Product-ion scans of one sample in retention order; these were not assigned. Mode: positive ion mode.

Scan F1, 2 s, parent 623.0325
125.9922 / 7;
186.9967 / 7;
208.9815 / 7;
243.9462 / 10;
249.9124 / 7;
267.9393 / 7;
269.9378 / 11;
274.9349 / 10;
289.0008 / 7;
289.9435 / 15;
290.9367 / 11;
291.9391 / 9;
310.9964 / 8;
331.9543 / 19;
351.9604 / 13;
353.9625 / 8;
391.9843 / 9;
393.9701 / 18;
395.9675 / 10;
396.9509 / 7;
413.9808 / 10;
414.9751 / 7;
415.9723 / 21;
433.9838 / 9;
455.9893 / 27;
456.9883 / 12;
475.9965 / 21;
477.9888 / 50;
478.9846 / 14;
495.9986 / 7;
540.0075 / 73;
541.0097 / 20;
558.0124 / 31;
559.0157 / 9;
602.0200 / 7;
623.0347 / 100

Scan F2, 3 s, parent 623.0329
145.9535 / 5;
165.0259 / 5;
168.0081 / 6;
188.0109 / 9;
208.9642 / 5;
229.9222 / 4;
239.8805 / 6;
246.9265 / 5;
267.9535 / 6;
269.9355 / 8;
289.9454 / 14;
290.9257 / 6;
311.9453 / 8;
331.9545 / 12;
332.9418 / 6;
336.9516 / 4;
351.9701 / 9;
393.7060 / 5;
393.9705 / 11;
413.9763 / 14;
415.9730 / 14;
416.0294 / 5;
422.9969 / 6;
455.9879 / 12;
457.9828 / 10;
475.7444 / 6;
476.0001 / 10;
477.9903 / 33;
478.9860 / 9;
496.0060 / 5;
540.0078 / 100;
541.0109 / 6;
558.0175 / 31;
559.0096 / 7;
620.0079 / 6;
623.0340 / 82

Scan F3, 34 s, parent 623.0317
82.0310 / 10;
121.0903 / 10;
187.9629 / 9;
212.9185 / 10;
245.9341 / 9;
246.9171 / 13;
247.9341 / 15;
254.9211 / 17;
266.9261 / 10;
267.9404 / 9;
269.9337 / 9;
306.9409 / 9;
311.9424 / 21;
329.9581 / 15;
331.9522 / 10;
349.9676 / 10;
352.9411 / 14;
391.9841 / 10;
393.9729 / 21;
394.9790 / 11;
395.9679 / 10;
413.9779 / 9;
415.9749 / 26;
418.9712 / 10;
455.9963 / 25;
457.9871 / 10;
475.9951 / 32;
477.9913 / 38;
540.0076 / 80;
541.0159 / 11;
556.6651 / 9;
558.0159 / 35;
560.0121 / 9;
621.0030 / 9;
621.4588 / 9;
623.0345 / 100

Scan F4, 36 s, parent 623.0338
131.0201 / 8;
136.0658 / 8;
195.9494 / 7;
223.0294 / 8;
269.9351 / 11;
270.9849 / 7;
274.9307 / 10;
287.9441 / 10;
288.9366 / 9;
289.9518 / 15;
290.9254 / 10;
292.9171 / 9;
308.9319 / 8;
333.9550 / 8;
336.9509 / 9;
351.9622 / 17;
359.9350 / 8;
373.9755 / 8;
393.9738 / 19;
411.9981 / 8;
413.9837 / 11;
415.9766 / 25;
455.9937 / 27;
456.9962 / 11;
475.9955 / 29;
476.9984 / 11;
477.9897 / 46;
480.0291 / 8;
482.1569 / 8;
492.1602 / 7;
496.0043 / 10;
540.0065 / 100;
541.0087 / 21;
558.0229 / 30;
602.0219 / 8;
623.0359 / 71

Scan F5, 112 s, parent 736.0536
115.0396 / 20;
188.0692 / 10;
321.9244 / 12;
342.9431 / 7;
375.8445 / 15;
398.9493 / 12;
442.0456 / 12;
490.8159 / 13;
493.9830 / 12;
494.0891 / 8;
503.8265 / 9;
512.8618 / 8;
514.2538 / 6;
538.9210 / 9;
550.7387 / 7;
551.7701 / 15;
551.8215 / 9;
567.8502 / 11;
599.4128 / 6;
602.2925 / 12;
608.4550 / 10;
628.7548 / 6;
643.8778 / 10;
644.0121 / 100;
645.0116 / 24;
647.7423 / 5;
647.8283 / 9;
648.3344 / 8;
652.8824 / 10;
662.0571 / 8

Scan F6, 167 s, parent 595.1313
81.0333 / 13;
94.0394 / 12;
115.0451 / 12;
127.0506 / 16;
129.1068 / 21;
133.0622 / 12;
136.0637 / 100;
137.0704 / 13;
148.0649 / 13;
152.0566 / 84;
153.0542 / 26;
160.9529 / 12;
161.0601 / 27;
162.0611 / 13;
193.0812 / 14;
200.9987 / 15;
202.0541 / 12;
207.0778 / 16;
216.0905 / 32;
232.0783 / 27;
254.1570 / 11;
284.1686 / 11;
305.0549 / 15;
314.0766 / 11;
332.0792 / 26;
345.0375 / 11;
358.2008 / 12;
383.1987 / 13;
393.1896 / 13;
399.1760 / 15;
407.0102 / 14;
413.2630 / 11;
435.7285 / 14;
474.0941 / 12;
538.9952 / 12;
561.3372 / 13

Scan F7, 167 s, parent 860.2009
79.0024 / 9;
81.0360 / 19;
107.0876 / 13;
112.0542 / 18;
135.0323 / 10;
136.0633 / 100;
137.0661 / 21;
150.1012 / 12;
152.0596 / 12;
161.0609 / 35;
162.0715 / 9;
192.0745 / 9;
193.0829 / 12;
225.0844 / 15;
229.0123 / 12;
274.1454 / 9;
287.0995 / 12;
305.0532 / 45;
306.7117 / 10;
312.1139 / 11;
312.9046 / 13;
330.2090 / 10;
345.0510 / 13;
346.0463 / 11;
386.0797 / 10;
388.2231 / 12;
425.0655 / 22;
426.0155 / 9;
483.0609 / 10;
527.2045 / 9;
613.0980 / 10;
628.1279 / 10;
636.1331 / 10;
710.2833 / 11;
729.0969 / 12;
858.1639 / 11

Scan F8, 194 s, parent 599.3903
102.0910 / 16;
112.0521 / 13;
132.1100 / 11;
166.1566 / 11;
171.0842 / 11;
184.1659 / 22;
213.1256 / 12;
216.1233 / 15;
217.1321 / 12;
218.0788 / 13;
219.1368 / 14;
229.1507 / 11;
231.1078 / 14;
251.1206 / 10;
258.1720 / 12;
284.1734 / 16;
298.1963 / 11;
302.1918 / 12;
317.2091 / 12;
348.0348 / 13;
360.1954 / 14;
385.2661 / 26;
387.2289 / 10;
404.1918 / 10;
407.2428 / 12;
408.1459 / 12;
412.1781 / 10;
416.2173 / 11;
431.2875 / 10;
452.1883 / 11;
475.1161 / 15;
508.9621 / 10;
554.2340 / 11;
567.3624 / 23;
597.3369 / 13;
599.3926 / 100

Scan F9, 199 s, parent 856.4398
214.0028 / 20;
234.8579 / 18;
238.1350 / 16;
240.1792 / 16;
251.0953 / 17;
284.1277 / 18;
285.1209 / 34;
296.0930 / 16;
307.1434 / 16;
314.2068 / 19;
320.9551 / 18;
323.1776 / 19;
330.1872 / 18;
365.1830 / 18;
382.1836 / 21;
397.2994 / 15;
414.1878 / 16;
449.0865 / 16;
479.1367 / 15;
496.2734 / 27;
512.2543 / 18;
539.0965 / 21;
572.1310 / 16;
602.3267 / 15;
610.3247 / 23;
612.3153 / 15;
643.3336 / 100;
643.4594 / 16;
644.0075 / 37;
644.3306 / 24;
681.3453 / 21;
688.0344 / 18;
700.3738 / 18;
801.0160 / 17;
853.3442 / 21;
856.4345 / 21

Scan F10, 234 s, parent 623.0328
76.9242 / 12;
118.0797 / 11;
123.9994 / 11;
129.1203 / 12;
184.0697 / 11;
230.9717 / 11;
269.9420 / 17;
274.9283 / 17;
289.9462 / 15;
291.9400 / 23;
326.7682 / 12;
332.9381 / 14;
333.9522 / 11;
369.2148 / 13;
391.9728 / 17;
393.9679 / 46;
395.9692 / 12;
408.3144 / 11;
413.9734 / 13;
415.7468 / 11;
415.9759 / 25;
420.9918 / 14;
435.9866 / 11;
456.0011 / 16;
471.0215 / 11;
475.9917 / 27;
477.9897 / 40;
478.9867 / 21;
495.9954 / 11;
540.0068 / 90;
541.0058 / 12;
558.0179 / 38;
559.0219 / 15;
560.0237 / 12;
610.5261 / 12;
623.0317 / 100

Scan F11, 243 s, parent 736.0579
87.0512 / 11;
113.0515 / 9;
115.0406 / 13;
142.1100 / 9;
169.0437 / 10;
213.1223 / 23;
228.1494 / 8;
230.0901 / 10;
270.1703 / 8;
285.0602 / 12;
288.1157 / 9;
300.1771 / 10;
306.1509 / 10;
321.1934 / 8;
341.1777 / 8;
343.2005 / 9;
384.0546 / 9;
414.2076 / 10;
437.0732 / 9;
441.1011 / 10;
472.2340 / 10;
478.2837 / 8;
482.1300 / 10;
484.1618 / 12;
493.5143 / 9;
640.9066 / 9;
641.9266 / 12;
644.0103 / 100;
644.1422 / 12;
645.0151 / 23;
646.1541 / 9;
646.4623 / 9;
647.3521 / 10;
661.0696 / 10;
685.0544 / 9;
733.2937 / 9

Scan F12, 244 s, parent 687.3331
167.0804 / 7;
212.1044 / 18;
212.1302 / 10;
213.1024 / 8;
217.1141 / 8;
229.1563 / 100;
230.1237 / 7;
230.1582 / 16;
230.9477 / 7;
231.0383 / 8;
245.1344 / 7;
247.0735 / 9;
288.1192 / 15;
299.1782 / 7;
308.1595 / 8;
314.6864 / 10;
315.1308 / 7;
323.1742 / 10;
327.1638 / 7;
333.0834 / 8;
351.9322 / 7;
372.1581 / 7;
373.1827 / 8;
440.2534 / 36;
453.2288 / 8;
483.1047 / 8;
508.1238 / 8;
534.2234 / 9;
553.3445 / 10;
594.1250 / 7;
596.1375 / 8;
620.2886 / 8;
645.0238 / 8;
646.9639 / 8;
647.3037 / 11;
647.3431 / 8

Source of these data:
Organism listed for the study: Homo sapiens
MS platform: maXis
Preparation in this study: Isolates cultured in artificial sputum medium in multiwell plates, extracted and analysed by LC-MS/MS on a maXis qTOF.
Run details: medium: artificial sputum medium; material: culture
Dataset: CF Strains ASM Media
